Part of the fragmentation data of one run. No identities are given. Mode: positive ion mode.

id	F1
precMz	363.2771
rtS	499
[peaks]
93.038 0.21
111.051 0.14
137.010 0.20
152.942 0.13
155.020 0.26
157.000 0.21
171.017 1.00
172.021 0.22
175.009 0.16
214.903 0.14
225.871 0.14
266.895 0.18
274.888 0.14
325.812 0.15

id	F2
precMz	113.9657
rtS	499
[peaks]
90.950 1.00
100.945 0.11
108.960 0.51

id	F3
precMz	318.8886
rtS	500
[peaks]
74.954 0.19
90.952 0.28
97.971 0.17
108.917 0.18
127.944 0.16
131.978 0.20
198.859 0.69
198.899 0.20
214.893 0.20
216.868 1.00
244.861 0.49
262.877 0.25
272.854 0.23
274.853 0.24

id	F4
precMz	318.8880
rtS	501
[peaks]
81.044 0.13
97.971 0.18
108.961 0.49
113.967 0.20
177.875 0.12
198.855 0.32
198.886 0.13
208.857 0.21
216.867 1.00
244.858 0.15
253.849 0.12
254.844 0.25
272.858 0.75
274.850 0.28

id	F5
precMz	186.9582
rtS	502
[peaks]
74.954 0.16
90.950 0.57
97.969 0.20
108.961 0.15
118.942 0.49
118.969 0.47
119.976 0.22
131.979 0.38
135.952 0.19
136.955 1.00
150.958 0.15
159.963 0.16
163.942 0.17
163.966 0.13

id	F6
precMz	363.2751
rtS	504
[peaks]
96.055 0.14
113.987 0.16
121.015 0.31
122.012 0.21
137.009 0.26
153.006 0.29
155.002 0.14
155.023 0.41
156.999 0.51
171.014 1.00
173.017 0.15
189.030 0.14
216.867 0.18
226.910 0.23

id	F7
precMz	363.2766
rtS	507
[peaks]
121.016 0.28
137.011 0.43
153.006 0.36
155.020 0.39
157.001 0.24
158.061 0.15
167.059 0.16
171.016 1.00
175.013 0.25
198.994 0.14
246.042 0.17
251.150 0.20
300.093 0.14
363.280 0.21

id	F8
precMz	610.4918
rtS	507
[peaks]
87.049 0.05
89.061 0.05
95.087 0.14
132.943 0.05
132.966 0.05
133.971 0.10
229.048 0.05
267.023 0.05
273.945 0.05
288.847 0.05
311.295 1.00
312.303 0.13
313.300 0.05
347.722 0.05

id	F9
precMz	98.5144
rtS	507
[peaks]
74.940 0.05
77.059 0.04
84.017 0.05
86.009 0.04
87.006 1.00
90.951 0.66
93.010 0.10
94.010 0.07
95.013 0.06
96.011 0.95
97.014 0.06

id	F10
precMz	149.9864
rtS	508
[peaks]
90.906 1.00
90.953 0.22
92.903 0.06
107.954 0.07
108.914 0.31
108.960 0.12
124.970 0.09
126.925 0.24
128.921 0.09
128.976 0.20
131.933 0.11
131.976 0.10
132.993 0.11

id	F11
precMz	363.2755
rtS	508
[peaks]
93.036 0.15
135.078 0.15
153.005 0.29
155.023 0.65
156.021 0.26
156.985 0.14
157.002 0.23
171.016 1.00
172.014 0.20
173.006 0.27
173.040 0.14
178.962 0.14
194.973 0.17
281.137 0.17

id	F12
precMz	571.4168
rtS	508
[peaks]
125.003 0.10
156.026 0.08
177.999 0.10
178.979 0.08
182.061 0.12
226.898 0.14
260.955 0.11
272.035 0.08
277.870 0.10
428.115 0.10
455.533 0.09
460.938 0.09
569.403 0.10
571.418 1.00

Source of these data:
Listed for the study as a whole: Mus musculus, Trypanosoma cruzi
MS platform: maXis
Study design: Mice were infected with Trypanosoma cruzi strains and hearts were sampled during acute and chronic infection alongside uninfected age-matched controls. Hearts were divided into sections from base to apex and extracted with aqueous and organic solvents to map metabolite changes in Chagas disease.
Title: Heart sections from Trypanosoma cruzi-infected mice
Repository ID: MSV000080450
